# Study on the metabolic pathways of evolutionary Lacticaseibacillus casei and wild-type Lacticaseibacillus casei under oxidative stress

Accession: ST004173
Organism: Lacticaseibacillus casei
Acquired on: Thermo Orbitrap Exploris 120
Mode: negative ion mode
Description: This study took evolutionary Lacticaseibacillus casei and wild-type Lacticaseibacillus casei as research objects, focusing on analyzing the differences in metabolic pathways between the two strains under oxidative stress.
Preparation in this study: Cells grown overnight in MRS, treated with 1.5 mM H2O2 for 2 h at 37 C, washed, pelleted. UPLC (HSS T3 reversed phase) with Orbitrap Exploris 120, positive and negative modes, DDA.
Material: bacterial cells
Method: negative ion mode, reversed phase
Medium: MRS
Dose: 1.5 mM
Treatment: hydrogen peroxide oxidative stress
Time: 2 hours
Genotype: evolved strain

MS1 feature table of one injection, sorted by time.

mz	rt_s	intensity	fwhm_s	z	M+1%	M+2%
116.9228	335	5.0e5	6	-	-	-
661.1454	337	1.1e6	2	1	24	-
761.0708	337	5.7e5	3	1	32	-
773.1757	338	1.5e6	4	1	31	-
845.1061	338	9.0e5	5	1	37	12
863.0722	338	4.5e5	4	1	31	39
91.0036	338	7.3e5	4	-	-	-
725.1581	339	7.8e5	3	1	28	-
825.0831	339	9.7e5	3	1	41	11
98.9392	340	2.0e6	2	-	-	-
909.1185	340	8.8e5	10	1	41	-
407.2475	341	1.1e6	12	-	-	-
889.0960	341	1.2e6	3	1	40	12
91.0037	342	7.6e5	20	-	-	-
789.1705	342	4.4e5	3	1	44	-
239.0674	342	1.4e6	3	1	11	-
395.1530	342	4.6e5	2	1	34	-
973.1311	342	6.0e5	10	-	-	-
98.9392	343	2.3e6	2	-	-	-
293.2124	343	2.4e6	3	1	18	-
311.2229	343	2.1e6	5	1	20	-
953.1085	343	1.1e6	3	1	42	16
118.9327	344	4.6e5	2	-	-	-
116.9221	344	6.1e5	2	-	-	-
283.1704	345	5.9e5	3	1	23	-
118.9328	345	4.9e5	11	-	-	-
118.9269	345	1.5e6	22	-	-	-
98.9392	346	2.5e6	2	-	-	-
383.2803	346	2.7e6	2	1	27	-
427.3066	346	1.5e6	4	1	32	-
241.7934	346	5.5e5	14	-	-	-
515.3591	346	4.2e5	3	1	41	-
100.9365	346	8.9e5	2	-	-	-
471.3330	346	8.6e5	3	1	40	-
725.1585	346	4.9e5	4	-	-	-
257.8467	346	4.5e5	96	-	-	-
837.1880	347	1.8e6	5	1	30	7
827.1590	347	5.7e5	5	1	30	37
355.2278	347	1.3e6	2	1	27	-
442.0902	347	2.2e6	4	1	24	100
402.1443	347	8.5e5	4	-	-	-
446.0839	347	6.4e5	4	-	-	-
129.0558	347	5.0e5	50	-	-	-
205.8398	348	1.0e6	6	-	-	-
725.3968	348	9.7e5	2	1	34	-
196.8114	348	6.1e5	43	-	-	-
233.1547	348	3.1e6	2	1	16	-
381.1738	348	3.1e6	5	1	24	4
889.0960	348	6.0e5	3	-	-	-
410.1767	348	5.8e5	6	1	27	-
145.9236	348	2.6e6	17	-	-	-
400.1478	348	2.1e6	4	1	30	-
901.2006	348	1.8e6	4	1	35	9
155.8657	348	1.2e6	18	-	-	-
207.8368	348	8.7e5	5	-	-	-
891.1715	348	6.5e5	5	1	36	42
146.9386	348	6.4e5	37	-	-	-
128.0102	348	5.1e5	29	-	-	-
98.9392	348	2.7e6	9	-	-	-
153.8686	348	1.9e6	15	-	-	-
243.1966	348	1.6e6	2	1	22	-
357.2645	348	8.2e5	3	1	23	-
789.1705	348	5.2e5	4	-	-	-
116.9214	349	9.3e5	6	-	-	-
190.9285	349	7.2e5	68	-	-	-
102.9319	349	1.3e6	47	-	-	-
553.3150	350	2.3e6	61	-	-	-
965.2128	350	1.5e6	4	1	35	9
953.1085	350	8.1e5	4	-	-	-
87.0087	350	1.4e6	2	-	-	-
955.1835	350	4.9e5	6	-	-	-
116.9217	351	7.3e5	1	-	-	-
87.0087	351	1.4e6	8	-	-	-
102.9325	351	1.1e6	1	-	-	-
917.1950	351	4.3e5	3	-	-	-
572.0478	351	1.6e6	2	1	27	99
393.1954	351	1.2e6	2	1	34	15
297.2436	351	1.1e6	6	1	20	-
576.0422	351	6.6e5	2	1	24	-
457.2116	352	2.4e6	2	1	33	15
447.1828	352	1.7e6	2	1	25	39
536.0711	352	1.5e6	2	1	32	68
529.1422	352	5.9e5	2	1	37	-
411.2060	352	5.1e5	2	1	39	-
326.1878	352	4.6e5	21	-	-	-
293.1790	352	2.3e6	20	1	16	-
325.1844	353	2.1e6	26	-	-	-
384.1816	354	4.2e5	2	1	24	-
75.0087	354	1.5e6	25	-	-	-
691.4901	354	6.0e5	91	-	-	-
745.5033	355	6.0e5	119	-	-	-
313.2386	356	9.5e5	3	1	25	-
129.0194	356	6.4e5	3	-	-	-
314.1399	356	8.0e5	3	1	22	-
269.2123	357	1.4e6	2	1	19	-
295.2279	358	5.6e5	5	1	21	-
602.4828	360	1.5e6	127	-	-	-
473.2828	361	1.8e6	23	1	34	6
409.3112	361	7.1e5	1	1	24	-
709.1630	361	6.4e5	4	-	-	-
